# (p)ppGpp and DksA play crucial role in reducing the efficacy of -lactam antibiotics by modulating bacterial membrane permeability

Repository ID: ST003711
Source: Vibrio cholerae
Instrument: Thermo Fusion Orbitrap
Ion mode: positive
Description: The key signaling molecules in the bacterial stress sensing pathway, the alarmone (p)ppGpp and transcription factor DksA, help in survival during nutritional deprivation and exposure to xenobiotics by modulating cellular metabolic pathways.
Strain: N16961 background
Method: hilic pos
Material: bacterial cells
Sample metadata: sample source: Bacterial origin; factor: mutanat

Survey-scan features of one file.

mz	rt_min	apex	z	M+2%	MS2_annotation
584.815	7.13	1.2e5	-	-
358.814	7.13	1.1e5	-	-
516.831	7.13	1.1e5	-	-
670.738	7.13	1.1e5	-	-
632.763	7.13	1.1e5	-	-
614.808	7.13	1.1e5	-	-
532.825	7.13	1.0e5	-	-
532.844	7.13	1.0e5	-	-
532.807	7.13	1.0e5	-	-
428.796	7.13	1.0e5	-	-
632.782	7.13	9.8e4	-	-
310.847	7.13	9.6e4	-	-
114.893	7.13	9.3e4	-	-
768.715	7.13	8.9e4	-	-
488.836	7.13	8.6e4	-	-
313.214	7.16	2.5e5	1	9
218.943	7.19	2.2e6	-	-
316.920	7.19	1.6e6	1	22
160.901	7.19	9.9e5	-	-
274.910	7.19	4.6e5	-	-
414.897	7.19	4.4e5	-	-
220.941	7.19	3.3e5	-	-
356.855	7.19	2.4e5	-	-
302.905	7.19	1.7e5	-	-
162.900	7.19	1.4e5	-	-
454.833	7.19	1.4e5	-	-
512.874	7.19	1.3e5	-	-
416.895	7.19	1.2e5	-	-
298.814	7.19	1.2e5	-	-
276.908	7.19	9.4e4	-	-
202.969	7.22	2.3e6	1	8
144.928	7.22	1.5e6	-	-
120.966	7.22	6.3e5	-	-
72.081	7.22	1.1e5	-	-
422.885	7.22	9.6e4	-	-
284.972	7.25	3.6e6	-	-
242.962	7.25	7.3e5	-	-
286.970	7.25	2.9e5	-	-
472.940	7.25	2.2e5	-	-
168.946	7.25	1.3e5	-	-
352.960	7.25	1.3e5	-	-
250.949	7.28	8.6e5	-	-
332.952	7.28	5.3e5	-	-
480.927	7.28	3.8e5	1	-
398.924	7.28	3.6e5	-	-
414.955	7.28	2.0e5	-	-
376.942	7.28	1.9e5	-	-
268.915	7.28	1.0e5	-	-
164.930	7.28	8.6e4	-	-
128.954	7.31	3.9e6	1	-
644.933	7.31	4.6e5	1	-
562.930	7.31	3.7e5	1	-
496.958	7.31	3.4e5	-	-
540.948	7.31	2.4e5	-	-
767.938	7.31	1.3e5	-	-
603.932	7.31	1.2e5	2	-
521.929	7.31	1.2e5	-	-
292.960	7.34	4.5e6	1	-
226.988	7.34	4.0e6	1	1
497.967	7.34	7.7e5	1	-
172.980	7.34	6.8e5	-	-
808.939	7.34	4.4e5	1	-
726.936	7.34	4.0e5	1	-
509.948	7.34	3.9e5	-	-
673.954	7.34	3.4e5	-	-
550.949	7.34	3.4e5	-	-
244.954	7.34	3.2e5	-	-
591.951	7.34	3.1e5	1	-
524.953	7.34	3.1e5	1	20
632.952	7.34	2.8e5	1	-
755.957	7.34	2.6e5	-	-
578.961	7.34	2.5e5	-	-
622.951	7.34	2.4e5	1	-
539.471	7.34	2.1e5	-	-
278.944	7.34	2.1e5	-	-
468.946	7.34	2.1e5	-	-
442.950	7.34	2.0e5	-	-
360.947	7.34	1.9e5	-	-
212.972	7.34	1.9e5	-	-
685.935	7.34	1.8e5	-	-
704.954	7.34	1.8e5	-	-
408.960	7.34	1.7e5	-	-
458.945	7.34	1.7e5	-	-
498.469	7.34	1.6e5	-	-
786.957	7.34	1.5e5	1	-
518.966	7.34	1.4e5	-	-
326.957	7.34	1.3e5	-	-
919.963	7.34	1.1e5	2	-
674.456	7.34	1.1e5	-	-
660.964	7.34	1.1e5	-	-
849.941	7.34	1.1e5	-	-
934.969	7.34	1.0e5	-	-
246.951	7.34	1.0e5	-	-
240.967	7.34	9.7e4	-	-
972.946	7.34	9.4e4	-	-
510.450	7.34	9.4e4	-	-
756.459	7.34	9.2e4	-	-
592.452	7.34	8.8e4	2	-
186.995	7.37	2.6e7	1	1
104.992	7.37	1.6e7	1	-
254.983	7.37	3.7e6	1	1
374.963	7.37	3.3e6	1	2
336.986	7.37	1.4e6	1	-
579.970	7.37	7.6e5	1	-
661.973	7.37	5.7e5	1	-
485.987	7.37	3.6e5	-	-
714.955	7.37	3.3e5	-	-
90.977	7.37	2.7e5	-	-
606.956	7.37	2.4e5	1	-
688.959	7.37	2.3e5	1	15
796.959	7.37	2.2e5	2	-
580.472	7.37	2.0e5	2	-
621.474	7.37	1.8e5	-	-
890.942	7.37	1.8e5	1	-
837.960	7.37	1.7e5	-	-
736.970	7.37	1.7e5	-	-
695.967	7.37	1.5e5	-	-
490.963	7.37	1.5e5	-	-
852.965	7.37	1.4e5	1	-
613.964	7.37	1.4e5	-	-
715.457	7.37	1.1e5	-	-
672.005	7.37	1.1e5	-	-
777.970	7.37	1.0e5	-	-
555.968	7.37	8.8e4	-	-
268.999	7.40	4.9e7	1	1
351.002	7.40	2.4e7	1	2
433.005	7.40	1.9e7	1	2
515.008	7.40	1.3e7	1	3
597.011	7.40	8.9e6	1	3
679.014	7.40	6.1e6	1	5
538.969	7.40	3.8e6	1	3
761.017	7.40	3.7e6	1	5
620.972	7.40	3.1e6	1	3
456.966	7.40	2.6e6	1	2
702.975	7.40	2.5e6	1	4
843.020	7.40	2.2e6	1	6
526.988	7.40	2.1e6	1	-
567.990	7.40	2.0e6	1	-
784.978	7.40	1.8e6	1	4
418.989	7.40	1.4e6	1	-
608.991	7.40	1.2e6	1	-
500.992	7.40	1.2e6	1	-
866.981	7.40	1.1e6	1	6
925.023	7.40	1.1e6	1	7
649.993	7.40	1.1e6	1	-
582.995	7.40	8.9e5	1	3
690.994	7.40	8.8e5	1	-
731.996	7.40	7.5e5	-	-
664.998	7.40	7.3e5	1	-
516.987	7.40	5.9e5	1	-
568.491	7.40	5.7e5	-	-
948.984	7.40	5.7e5	1	-
743.976	7.40	5.4e5	1	-
527.490	7.40	5.3e5	-	-
747.001	7.40	5.2e5	1	-
772.997	7.40	4.6e5	1	-
609.493	7.40	3.9e5	-	-
720.015	7.40	3.8e5	2	-
829.004	7.40	3.8e5	1	-
813.999	7.40	3.8e5	-	-
297.240	7.40	3.5e5	1	-
560.982	7.40	3.3e5	-	-
638.012	7.40	3.3e5	-	-
691.496	7.40	3.3e5	-	-
650.494	7.40	3.3e5	2	-
825.979	7.40	2.9e5	1	-
472.997	7.40	2.9e5	1	-
855.001	7.40	2.9e5	-	-
519.980	7.40	2.7e5	2	-
601.983	7.40	2.5e5	-	-
802.018	7.40	2.4e5	-	-
732.498	7.40	2.4e5	-	-
642.985	7.40	2.3e5	-	-
911.008	7.40	2.2e5	-	-
683.987	7.40	2.2e5	-	-
773.499	7.40	2.1e5	-	-
896.002	7.40	2.1e5	-	-
662.475	7.40	2.1e5	-	-
770.962	7.40	2.0e5	1	-
703.476	7.40	1.9e5	-	-
744.478	7.40	1.9e5	-	-
765.989	7.40	1.9e5	-	-
907.983	7.40	1.8e5	-	-
390.994	7.40	1.8e5	-	-
572.964	7.40	1.8e5	-	-
283.224	7.40	1.8e5	1	-
785.480	7.40	1.8e5	-	-
724.988	7.40	1.8e5	2	-
654.967	7.40	1.8e5	-	-
531.961	7.40	1.7e5	-	-
679.515	7.40	1.5e5	-	-
761.519	7.40	1.4e5	-	-
814.501	7.40	1.4e5	-	-
806.991	7.40	1.3e5	-	-
884.022	7.40	1.3e5	-	-
878.962	7.40	1.3e5	-	-
638.514	7.40	1.3e5	-	-
826.482	7.40	1.3e5	-	-
993.011	7.40	1.2e5	-	-
818.973	7.40	1.2e5	-	-
754.009	7.40	1.2e5	-	-
937.003	7.40	1.2e5	-	-
631.005	7.40	1.1e5	-	-
847.993	7.40	1.1e5	-	-
855.503	7.40	1.1e5	-	-
843.522	7.40	1.1e5	-	-
802.520	7.40	1.1e5	-	-
795.011	7.40	1.0e5	-	-
867.483	7.40	9.7e4	-	-
900.976	7.40	9.5e4	-	-
561.484	7.40	9.4e4	-	-
270.174	7.40	9.2e4	-	-
530.982	7.43	6.3e5	1	6
612.985	7.43	3.7e5	1	-
694.988	7.43	2.6e5	-	-
575.977	7.43	2.5e5	2	-
534.975	7.43	1.9e5	2	-
657.980	7.43	1.5e5	-	-
776.991	7.43	1.5e5	-	-
780.984	7.43	1.2e5	-	-
698.981	7.43	1.1e5	-	-
669.960	7.43	1.1e5	-	-
739.983	7.43	1.1e5	-	-
751.963	7.43	9.7e4	-	-
858.994	7.43	9.0e4	-	-
366.975	7.45	1.7e6	1	6
448.978	7.45	1.1e6	1	6
286.970	7.45	2.2e5	-	-
554.943	7.45	2.0e5	-	-
546.956	7.45	1.8e5	-	-
636.946	7.45	1.5e5	-	-
144.985	7.45	1.5e5	-	-
718.949	7.45	1.4e5	-	-
587.957	7.45	1.2e5	-	-
800.952	7.45	1.2e5	-	-
628.959	7.45	1.1e5	-	-
505.954	7.45	1.0e5	-	-
350.918	7.45	1.0e5	-	-
204.967	7.45	9.6e4	-	-
434.963	7.45	9.5e4	-	-
681.940	7.45	8.8e4	-	-
242.962	7.48	4.3e5	-	-
308.934	7.48	4.2e5	-	-
120.966	7.48	2.0e5	-	-
210.957	7.48	1.8e5	-	-
266.923	7.48	1.3e5	-	-
300.946	7.48	1.3e5	-	-
382.949	7.48	8.7e4	-	-
144.928	7.51	7.2e5	-	-
234.918	7.51	2.9e5	-	-
168.946	7.51	1.8e5	-	-
218.943	7.51	1.2e5	-	-
250.892	7.54	1.4e5	-	-
78.956	7.54	1.0e5	-	-
136.940	7.60	1.2e5	-	-
160.901	7.63	2.1e5	-	-
72.081	8.31	1.4e5	-	-
89.107	8.49	1.0e5	-	-	C4H13N2+
147.113	8.52	2.2e5	1	-
175.119	8.61	1.7e5	1	-	Arginine, C6H14N4O2 [M+H]+
130.098	8.61	8.8e4	-	-	C5H12N3O+
176.875	10.62	1.7e5	-	-
157.170	10.85	1.1e5	1	-
140.002	14.26	1.0e5	-	-
419.316	17.54	1.1e5	-	-	C26H43O4+
139.112	17.74	1.2e5	-	-	Isophorone, C9H14O [M+H]+
445.120	18.01	1.1e5	-	-
462.147	18.31	1.3e6	1	-
464.143	18.46	2.7e5	-	-
304.248	18.52	1.0e5	-	-	C16H30O4 [M+NH4]+
122.081	18.58	8.9e4	-	-
276.196	19.55	9.6e4	1	-
614.484	19.58	1.2e5	1	-
279.159	19.61	3.9e5	1	-
526.431	19.61	1.6e5	1	-
149.023	19.61	1.5e5	1	-
482.405	19.61	1.4e5	1	-	C25H56NO7+
570.458	19.61	1.4e5	1	-	C29H64NO9+
438.379	19.61	1.2e5	1	-
512.416	19.61	9.8e4	1	-
468.390	19.61	8.8e4	1	-
317.115	19.64	1.0e5	1	7
297.058	19.67	4.5e5	1	17
116.053	19.67	1.4e5	-	-
391.284	19.70	1.4e5	1	-
371.316	19.70	1.3e5	1	-	Di(2-ethylhexyl) adipate, C22H42O4 [M+H]+
174.160	19.79	1.8e5	-	-
680.480	19.94	2.2e5	1	11
532.440	19.97	2.6e5	1	5
553.369	19.97	1.7e5	1	10
242.284	20.29	1.4e6	1	1	Tetrabutylammonium, C16H36N [M]+
130.159	20.85	8.7e4	1	-
